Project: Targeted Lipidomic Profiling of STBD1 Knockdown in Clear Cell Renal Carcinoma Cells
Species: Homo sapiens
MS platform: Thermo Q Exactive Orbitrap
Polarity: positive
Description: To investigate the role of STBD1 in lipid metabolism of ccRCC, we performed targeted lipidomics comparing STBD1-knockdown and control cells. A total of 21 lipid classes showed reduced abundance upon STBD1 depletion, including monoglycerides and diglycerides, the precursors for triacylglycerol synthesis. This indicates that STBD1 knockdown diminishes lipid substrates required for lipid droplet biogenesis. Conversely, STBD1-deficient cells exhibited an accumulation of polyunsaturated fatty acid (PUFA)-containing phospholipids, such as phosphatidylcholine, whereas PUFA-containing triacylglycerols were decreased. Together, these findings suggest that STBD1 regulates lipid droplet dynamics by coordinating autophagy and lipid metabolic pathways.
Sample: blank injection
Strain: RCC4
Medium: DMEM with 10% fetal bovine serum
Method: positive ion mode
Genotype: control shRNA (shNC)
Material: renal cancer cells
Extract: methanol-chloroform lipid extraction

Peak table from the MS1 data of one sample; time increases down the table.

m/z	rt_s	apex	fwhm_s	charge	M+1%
235.206	1037	8.1e4	246	-	-
228.196	1037	5.9e4	116	-	-
226.180	1037	4.5e4	144	-	-
659.598	1037	4.4e4	6	-	-
372.347	1037	4.0e4	210	-	-
388.254	1037	3.0e4	13	-	-
399.347	1037	2.8e4	126	-	-
219.211	1037	2.8e4	192	-	-
227.164	1037	2.4e4	45	-	-
343.248	1037	2.4e4	43	-	-
493.017	1037	2.4e4	37	-	-
878.854	1039	5.1e5	6	1	54
992.957	1039	3.7e5	6	1	56
607.567	1039	3.3e5	6	1	51
978.941	1039	2.6e5	6	-	-
579.571	1039	2.4e5	6	1	44
852.839	1039	2.4e5	6	1	68
605.587	1039	2.3e5	6	1	54
883.809	1039	2.1e5	6	1	59
857.794	1039	1.6e5	6	1	48
495.029	1039	1.3e5	40	-	-
516.333	1039	8.4e4	227	-	-
905.873	1039	8.3e4	6	-	-
713.210	1039	6.9e4	5	2	70
549.488	1039	4.2e4	10	-	-
495.531	1039	3.4e4	22	-	-
327.201	1039	3.1e4	48	-	-
246.243	1039	3.1e4	46	-	-
453.398	1039	2.9e4	97	-	-
989.050	1039	2.9e4	18	-	-
1038.942	1041	1.2e5	11	1	70
715.226	1041	6.3e4	11	-	-
566.623	1041	4.6e4	11	-	-
714.724	1041	4.1e4	10	1	66
1000.927	1042	3.2e5	6	1	69
580.640	1042	1.8e5	6	1	45
1064.959	1042	1.6e5	6	1	73
918.886	1044	5.0e5	6	1	74
369.352	1044	3.0e5	8	-	-
922.880	1044	2.4e5	6	1	62
